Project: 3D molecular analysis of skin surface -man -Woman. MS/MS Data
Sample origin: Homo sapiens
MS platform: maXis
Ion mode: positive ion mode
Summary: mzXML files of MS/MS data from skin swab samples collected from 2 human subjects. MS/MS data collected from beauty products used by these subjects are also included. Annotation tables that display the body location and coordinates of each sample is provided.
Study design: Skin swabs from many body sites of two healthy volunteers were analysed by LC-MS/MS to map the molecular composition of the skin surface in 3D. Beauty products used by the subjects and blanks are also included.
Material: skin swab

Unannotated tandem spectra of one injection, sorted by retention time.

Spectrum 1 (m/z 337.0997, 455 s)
268.998  12
283.165  20
335.185  20
337.102  100

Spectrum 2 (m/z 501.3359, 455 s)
173.063  47
318.879  41
337.095  31
353.272  21
365.124  26
386.841  23
430.923  23
453.238  36
501.338  100

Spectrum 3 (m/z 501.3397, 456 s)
226.954  31
249.181  14
318.854  13
379.153  20
389.842  12
392.235  10
411.352  23
418.935  16
457.333  7
475.393  26
499.373  13
501.336  100

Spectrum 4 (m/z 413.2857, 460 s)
232.877  18
273.176  16
304.261  26
321.218  13
348.971  12
351.818  18
367.374  17
371.160  8
373.261  17
376.320  16
398.328  9
403.377  3
411.310  27
411.359  38
413.285  100

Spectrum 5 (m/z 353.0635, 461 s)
97.058  72
168.886  42
199.028  51
226.956  82
228.975  36
236.977  45
247.180  50
249.995  16
256.249  42
257.142  38
259.028  58
268.874  20
295.278  41
311.276  63
313.290  67
314.289  100
328.237  39
331.294  99
331.305  39
349.295  42
351.153  29
351.217  55

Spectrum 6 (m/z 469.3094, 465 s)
121.123  4
234.889  21
258.257  29
262.929  25
313.271  25
337.095  29
363.387  22
372.197  22
400.202  22
431.828  20
461.291  25
466.327  18
467.200  18
467.286  29
467.342  19
469.314  100

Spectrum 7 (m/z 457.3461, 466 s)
167.104  24
232.091  29
254.989  40
261.147  25
308.264  12
315.282  17
325.262  34
349.195  35
349.824  24
350.095  29
391.234  18
408.752  33
417.164  23
442.339  26
452.946  19
457.349  100

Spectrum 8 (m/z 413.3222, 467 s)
201.246  13
291.018  10
305.916  17
333.679  13
347.868  16
349.332  12
351.299  8
375.290  12
396.198  19
403.089  9
404.357  11
411.319  10
413.323  100

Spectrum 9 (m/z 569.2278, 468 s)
141.046  50
158.960  30
169.047  27
226.948  70
268.222  28
284.170  44
292.317  35
313.172  40
362.928  33
390.848  26
401.425  38
411.202  33
420.888  36
430.901  35
430.924  50
443.897  31
456.851  37
480.548  39
498.763  49
523.205  31
567.363  39
569.234  100

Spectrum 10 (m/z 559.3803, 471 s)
158.964  21
170.024  8
226.944  14
243.176  24
254.954  13
285.110  14
352.879  15
357.297  14
415.759  13
425.283  16
456.975  13
496.699  29
541.375  30
550.242  10
557.362  15
557.427  6
559.384  100

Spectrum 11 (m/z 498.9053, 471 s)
226.950  59
227.956  28
294.936  28
297.203  28
309.379  19
346.237  23
359.211  25
362.915  28
362.947  31
416.254  29
426.270  24
428.909  17
430.906  43
451.342  31
457.277  20
481.334  28
483.354  32
487.423  31
491.527  17
496.308  28
496.805  100
497.324  22

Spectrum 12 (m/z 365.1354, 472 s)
158.970  5
163.068  9
184.881  8
210.112  8
226.863  9
226.954  10
227.950  9
244.105  8
252.877  4
262.068  7
282.174  7
286.072  4
287.822  8
299.197  8
304.102  6
310.736  8
319.085  10
331.349  8
345.297  3
363.247  7
363.288  8
365.137  100

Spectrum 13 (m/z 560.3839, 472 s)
225.119  19
263.113  33
265.235  44
283.252  30
312.169  30
337.852  32
339.034  28
424.887  25
425.905  25
450.252  46
473.489  5
513.274  19
518.414  18
527.316  5
534.631  33
549.151  12
557.075  27
558.396  21
560.380  100

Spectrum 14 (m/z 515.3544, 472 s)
173.139  25
239.044  15
243.934  18
281.185  12
335.208  19
379.928  17
401.042  3
429.255  8
430.662  16
439.184  19
448.320  12
450.210  10
454.790  8
466.379  16
473.359  12
476.165  12
507.662  17
513.360  15
515.357  100

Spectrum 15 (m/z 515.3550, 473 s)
128.947  7
156.109  2
158.962  11
226.954  16
235.139  11
245.943  12
261.031  13
311.930  16
332.303  12
360.872  5
401.728  7
413.275  6
440.097  13
458.742  8
469.789  6
489.953  11
492.887  7
495.201  9
506.469  8
513.147  11
513.323  11
515.361  100

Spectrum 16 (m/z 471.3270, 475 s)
94.062  58
184.894  70
227.952  81
338.891  100
428.356  84
451.367  67

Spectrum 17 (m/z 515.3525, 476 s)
223.095  100
226.956  95
234.130  40
235.133  88
241.134  67
253.088  65
297.121  60
383.002  67
395.204  60
412.882  44
414.919  28
423.165  86
446.883  77
447.910  86
455.541  86
473.229  98
478.373  37
482.391  93

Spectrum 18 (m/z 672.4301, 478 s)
132.990  22
219.858  22
301.114  27
333.192  31
343.214  29
348.886  25
365.165  20
383.743  24
395.374  24
472.917  25
504.791  40
573.276  22
601.400  24
605.865  21
626.222  32
626.426  21
654.399  24
657.406  29
669.170  20
669.963  32
670.460  65
672.433  100

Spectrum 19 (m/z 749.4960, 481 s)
269.975  30
271.167  26
305.210  20
333.138  26
343.214  20
365.135  20
389.229  17
407.284  27
438.104  22
471.313  25
497.129  16
507.362  18
585.367  17
606.389  30
669.438  20
703.519  25
709.370  28
719.440  20
746.614  33
747.479  39
747.566  24
749.506  100

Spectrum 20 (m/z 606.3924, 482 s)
89.058  9
116.093  8
162.931  13
211.103  11
226.947  9
334.127  8
370.123  9
410.141  12
490.429  9
494.293  8
510.131  8
513.152  8
536.399  7
537.377  8
550.373  9
570.330  13
583.404  13
586.697  8
603.434  13
603.914  31
604.442  23
606.392  100

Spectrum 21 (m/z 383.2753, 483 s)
237.109  15
250.884  17
295.196  20
300.869  28
302.709  29
314.216  23
331.230  23
367.211  22
381.297  59
383.279  100

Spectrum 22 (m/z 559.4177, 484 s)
194.930  58
216.920  52
226.947  100
280.908  66
366.273  61
406.256  82
409.085  58
428.884  52
443.285  81
494.443  58
500.294  74
519.266  71
542.204  37
551.384  50
551.882  79
552.378  48
556.192  42
557.662  37
557.888  74
559.417  100

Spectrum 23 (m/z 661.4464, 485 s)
188.094  65
338.115  67
349.190  88
365.149  88
389.099  69
456.846  75
477.325  67
507.962  73
509.461  96
528.700  73
557.742  65
563.283  77
570.871  50
609.490  100
614.734  65
618.713  85
629.098  98
648.885  96
658.491  77
659.428  50
659.617  46
661.456  71

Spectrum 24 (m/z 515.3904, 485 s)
177.111  15
226.959  34
353.267  18
377.317  27
379.919  26
381.119  15
408.107  45
431.186  28
468.883  22
469.318  27
472.514  14
472.545  14
491.800  30
495.368  22
496.357  21
497.390  8
509.277  32
513.386  16
515.388  100

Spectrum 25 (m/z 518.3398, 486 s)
133.091  14
224.110  14
227.133  9
251.170  9
261.903  9
314.321  9
355.279  9
356.721  13
388.808  9
395.240  9
406.260  11
420.790  9
457.374  9
492.895  11
515.291  8
515.349  27
515.396  11
515.855  21
516.366  9
516.381  13
516.480  8
518.343  100

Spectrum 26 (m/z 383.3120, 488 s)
277.728  45
284.301  18
342.179  38
364.242  27
366.909  31
381.112  100
381.225  38
381.282  48

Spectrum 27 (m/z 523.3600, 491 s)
165.093  10
173.084  15
184.889  10
209.074  15
218.050  10
265.906  11
286.183  14
306.881  10
416.477  14
419.370  12
441.117  14
465.322  10
479.397  10
489.187  14
491.853  15
502.402  15
517.847  11
519.012  13
520.341  10
521.350  38
521.392  12
523.359  100

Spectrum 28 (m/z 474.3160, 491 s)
209.092  9
217.134  8
260.922  9
336.916  5
351.700  11
457.375  7
463.777  5
464.326  13
469.832  6
471.196  5
471.312  18
471.538  4
471.842  8
472.335  11
472.368  3
474.315  100

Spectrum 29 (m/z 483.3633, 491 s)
109.094  41
125.087  38
136.098  46
147.116  38
189.108  12
226.965  29
227.130  30
337.102  38
398.038  39
425.166  33
445.794  19
450.281  33
452.802  43
468.806  5
481.330  32
481.806  35
483.365  100

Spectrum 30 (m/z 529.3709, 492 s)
113.080  27
184.889  24
222.220  23
227.133  42
307.248  23
333.200  16
375.722  26
430.918  18
438.958  14
439.417  39
453.357  15
487.379  23
497.316  35
529.374  100

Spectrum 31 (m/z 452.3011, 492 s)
78.065  32
109.030  41
200.169  25
261.028  34
263.277  45
381.275  15
381.306  23
381.333  28
382.303  23
385.160  34
413.242  31
441.318  33
449.120  22
449.171  23
452.300  100

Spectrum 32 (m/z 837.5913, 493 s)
140.956  69
158.967  50
184.889  77
226.947  58
231.092  56
231.927  64
294.935  64
327.931  55
414.765  50
512.517  44
520.359  62
555.371  67
566.908  61
579.842  50
634.874  100
690.059  80
763.244  50
771.829  58
800.056  97
809.117  53
835.467  45
837.598  86

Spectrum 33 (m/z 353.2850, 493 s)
99.061  33
151.888  28
195.823  32
214.838  18
216.923  22
226.135  27
251.167  21
284.066  14
296.278  22
313.292  26
331.298  100
332.304  20
333.160  29
333.269  37
333.294  42
351.210  30
351.273  22

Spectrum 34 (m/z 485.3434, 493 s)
200.947  23
226.953  18
288.964  21
300.786  20
373.788  17
387.859  18
411.274  15
415.304  11
416.875  14
427.451  16
452.285  16
470.410  24
482.356  13
483.222  13
483.364  17
485.346  100

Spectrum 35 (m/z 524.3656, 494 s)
88.915  7
185.892  24
320.862  53
340.281  51
347.185  23
354.927  52
381.306  18
388.852  24
402.370  33
419.513  37
449.319  52
453.323  33
454.833  22
483.205  39
497.298  34
521.336  39
524.364  100

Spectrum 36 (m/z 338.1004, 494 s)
75.063  95
85.948  81
95.874  44
221.111  91
269.870  72
270.230  51
298.983  81
321.307  93
336.138  100

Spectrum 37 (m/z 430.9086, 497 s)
94.064  44
201.167  26
226.953  100
336.054  24
372.177  26
385.792  28
387.338  22
429.319  24

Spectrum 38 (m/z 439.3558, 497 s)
137.131  96
155.106  88
231.134  81
239.222  88
270.983  77
339.225  100
432.221  69
432.254  83
437.146  54
437.192  92
437.242  62
437.281  98
439.358  71

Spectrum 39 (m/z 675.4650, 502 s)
263.125  54
336.923  46
337.108  46
338.117  74
362.917  49
365.147  52
404.890  43
413.311  41
424.907  62
445.316  58
467.312  42
537.285  39
547.333  55
552.434  67
583.871  49
629.449  42
654.684  77
666.855  38
671.515  36
673.402  90
673.466  58
675.464  100

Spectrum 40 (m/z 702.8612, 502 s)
158.965  44
220.159  44
226.953  100
227.001  37
234.868  40
242.918  34
265.189  41
279.190  32
337.111  28
363.907  30
365.136  32
366.143  32
404.245  31
428.237  31
431.894  31
431.927  38
499.933  35
560.698  32
566.899  34
634.880  29
688.711  38
702.852  73

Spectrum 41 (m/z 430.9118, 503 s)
148.915  22
158.960  23
188.875  30
226.809  20
226.951  100
227.259  23
288.103  26
291.192  21
294.933  55
309.296  30
320.867  21
343.343  26
362.931  44
365.125  34
369.315  16
391.266  21
404.842  21
411.339  19
428.241  26
428.303  32
428.332  31
429.330  25

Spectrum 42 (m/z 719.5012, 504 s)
90.976  58
213.164  46
226.896  58
226.952  100
355.197  73
362.932  53
365.055  49
389.841  49
407.031  54
430.904  73
443.880  65
467.208  53
488.887  49
586.861  46
592.816  59
650.565  55
651.850  45
671.329  54
693.409  59
715.495  46
717.469  57
717.951  50

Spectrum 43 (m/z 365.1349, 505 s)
131.003  8
179.994  14
184.886  15
205.188  13
209.213  16
226.954  12
228.834  15
229.045  7
246.846  18
270.041  12
296.161  18
298.870  10
349.277  12
362.826  5
363.175  8
365.136  100

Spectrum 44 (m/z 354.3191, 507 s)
81.010  42
111.062  24
117.068  25
129.844  9
149.100  32
162.980  27
295.284  29
295.860  29
296.273  25
313.291  60
315.289  23
317.821  25
318.737  4
331.143  22
331.296  100
333.149  10
348.659  18
349.318  33
350.311  21
352.177  8

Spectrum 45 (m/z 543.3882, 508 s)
226.956  22
270.973  12
417.282  12
449.124  12
497.386  13
507.415  13
519.606  14
524.663  21
527.420  13
540.634  10
543.384  100

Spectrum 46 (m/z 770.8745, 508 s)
226.951  100
291.912  26
300.182  28
354.900  26
362.932  26
449.023  30
472.809  26
498.905  26
501.224  26
566.859  26
615.440  24
631.192  23
635.284  51
702.843  23
723.797  24
748.970  27
764.283  39
767.599  26
768.053  32
768.294  39
768.443  35
770.884  32

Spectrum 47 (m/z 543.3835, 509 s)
182.892  13
200.950  5
201.950  13
203.063  10
226.956  15
250.886  10
268.969  9
336.915  10
375.969  11
472.904  9
475.270  12
479.319  10
523.991  15
527.457  9
541.301  11
541.810  11
543.387  100

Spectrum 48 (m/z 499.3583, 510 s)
158.975  11
226.952  47
227.962  15
292.164  11
294.935  23
294.960  14
298.000  10
309.285  15
314.664  14
343.775  12
354.099  14
362.924  31
363.926  9
376.097  7
389.849  11
431.274  13
453.323  10
480.296  12
496.304  15
496.419  8
497.276  8
499.362  100

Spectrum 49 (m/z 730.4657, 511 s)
207.240  31
226.944  19
337.090  22
351.198  23
418.861  18
470.924  25
489.328  18
525.854  19
527.329  18
549.463  23
592.811  18
661.838  22
666.470  21
702.875  22
705.722  25
707.902  25
707.987  18
710.616  19
727.994  24
728.685  24
728.840  25
730.475  100

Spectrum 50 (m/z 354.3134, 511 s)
97.048  51
98.047  60
99.059  49
135.083  54
141.100  33
217.921  32
275.104  48
284.801  63
289.144  46
295.271  37
299.190  52
313.151  61
313.303  72
314.293  100
315.296  50
331.293  44
331.319  49
331.330  39
332.296  39
333.298  37
335.172  54
352.194  51

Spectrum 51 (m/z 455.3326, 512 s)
226.950  17
386.282  17
388.240  14
412.123  9
413.271  32
417.734  7
418.246  6
434.491  9
453.141  11
453.361  10
455.333  100

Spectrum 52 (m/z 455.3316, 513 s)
100.046  8
234.234  7
252.867  6
289.059  10
291.773  8
299.266  7
320.877  10
326.307  10
327.095  9
350.855  10
361.379  8
379.249  8
385.168  7
387.238  18
413.253  8
415.280  8
426.378  9
447.696  8
450.239  5
451.748  10
453.228  11
455.333  100

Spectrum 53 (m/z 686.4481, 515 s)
271.160  9
299.063  9
341.193  8
343.144  10
353.287  9
370.736  17
382.318  12
498.884  16
501.920  13
509.902  14
619.516  12
622.537  11
639.974  10
642.262  9
665.920  10
675.958  11
682.645  8
683.508  10
683.968  11
684.388  8
684.467  12
686.449  100

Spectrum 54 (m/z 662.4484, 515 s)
221.126  57
238.905  35
245.148  41
307.178  32
329.237  29
331.168  31
391.226  33
400.178  32
415.305  36
427.369  33
467.773  47
489.372  49
526.854  31
543.369  44
579.651  45
593.796  42
597.410  38
626.347  35
659.432  38
659.736  35
659.989  49
662.457  100

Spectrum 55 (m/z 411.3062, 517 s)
245.263  7
301.142  7
409.235  12
409.275  9
411.307  100

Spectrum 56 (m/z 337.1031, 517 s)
123.043  63
184.176  100
261.150  51
286.800  54
331.893  98
335.177  66
335.263  83

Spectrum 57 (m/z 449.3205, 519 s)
138.172  4
188.974  21
196.180  32
261.038  21
269.871  18
372.900  20
381.298  31
382.302  33
405.335  27
407.260  20
447.364  46
449.323  100

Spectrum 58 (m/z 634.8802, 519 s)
137.138  12
158.966  17
226.949  30
237.201  12
430.913  21
431.903  11
498.822  15
498.898  22
519.040  12
566.882  13
597.410  11
598.393  66
598.896  100
599.403  27
599.747  12
599.867  18
599.908  14
609.363  12
632.390  12
632.432  16
632.729  13
632.889  29

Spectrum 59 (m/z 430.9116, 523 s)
138.990  22
184.884  17
204.085  22
226.954  100
344.162  6
362.948  20
393.351  5
412.361  17
429.234  13
429.319  26

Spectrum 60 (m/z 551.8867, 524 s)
144.080  63
174.128  39
221.150  49
294.939  48
329.247  35
365.146  32
404.925  32
413.878  33
424.907  41
442.338  40
452.907  33
486.693  36
507.809  39
516.294  44
531.432  39
540.569  48
543.373  48
544.377  42
549.383  55
549.822  50
549.897  40
551.890  100

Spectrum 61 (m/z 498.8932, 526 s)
158.961  17
168.127  23
177.122  21
226.956  100
243.148  30
252.886  17
253.048  23
314.276  17
341.196  23
347.115  22
362.926  58
430.916  53
432.937  17
456.324  18
456.832  17
456.869  18
466.321  37
466.830  16
494.338  28
496.318  41
496.812  19
497.315  16

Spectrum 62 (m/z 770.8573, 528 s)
158.963  19
226.949  100
227.944  16
328.010  17
361.329  20
362.922  29
407.063  18
430.910  34
435.343  24
489.359  18
566.893  20
634.875  48
635.899  17
644.094  25
673.482  18
702.856  30
735.254  17
757.252  20
758.468  19
767.540  21
768.579  16
770.855  44

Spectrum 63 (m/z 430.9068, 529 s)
90.978  15
158.964  23
182.975  26
185.195  22
226.952  100
227.953  16
264.059  16
292.926  17
294.940  15
300.230  14
311.294  15
360.320  29
360.354  20
362.345  17
362.927  35
363.928  33
366.147  22
428.253  22
429.156  15
429.224  16
429.306  15
430.913  29
